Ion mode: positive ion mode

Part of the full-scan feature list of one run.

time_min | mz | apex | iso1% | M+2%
17.95 | 138.994 | 2.9e1 | - | -
17.95 | 183.984 | 2.7e1 | - | -
17.95 | 109.020 | 2.0e1 | - | -
17.95 | 434.719 | 1.6e1 | - | -
17.95 | 127.456 | 1.3e1 | - | -
17.95 | 185.988 | 1.2e1 | - | -
17.95 | 148.469 | 1.2e1 | - | -
17.96 | 137.990 | 3.8e1 | - | -
17.96 | 260.867 | 2.8e1 | - | -
17.96 | 247.943 | 1.8e1 | - | -
17.97 | 144.985 | 2.5e1 | - | -
17.97 | 129.960 | 1.4e1 | - | -
17.97 | 642.632 | 9.1e0 | - | -
17.98 | 146.978 | 2.3e1 | - | -
17.98 | 300.900 | 2.2e1 | - | -
17.98 | 510.818 | 8.1e0 | - | -
17.99 | 112.018 | 2.8e1 | - | -
17.99 | 103.956 | 1.3e1 | - | -
17.99 | 263.871 | 3.3e1 | - | -
17.99 | 148.971 | 1.0e1 | - | -
18.00 | 242.888 | 2.1e1 | - | -
18.00 | 218.866 | 1.4e1 | - | -
18.00 | 153.990 | 1.0e1 | - | -
18.00 | 117.965 | 9.2e0 | - | -
18.01 | 112.958 | 5.8e1 | - | -
18.01 | 512.824 | 3.4e1 | - | -
18.01 | 206.434 | 1.0e1 | - | -
18.01 | 133.933 | 9.1e0 | - | -
18.01 | 365.796 | 8.2e0 | - | -
18.02 | 259.890 | 5.9e1 | - | -
18.02 | 117.937 | 3.2e1 | - | -
18.02 | 127.457 | 1.9e1 | - | -
18.02 | 238.369 | 1.5e1 | - | -
18.02 | 274.869 | 1.4e1 | - | -
18.03 | 263.865 | 3.8e1 | - | -
18.03 | 131.971 | 2.6e1 | - | -
18.03 | 136.459 | 1.9e1 | - | -
18.03 | 208.946 | 1.1e1 | - | -
18.03 | 362.793 | 7.2e0 | - | -
18.04 | 110.520 | 3.8e1 | - | -
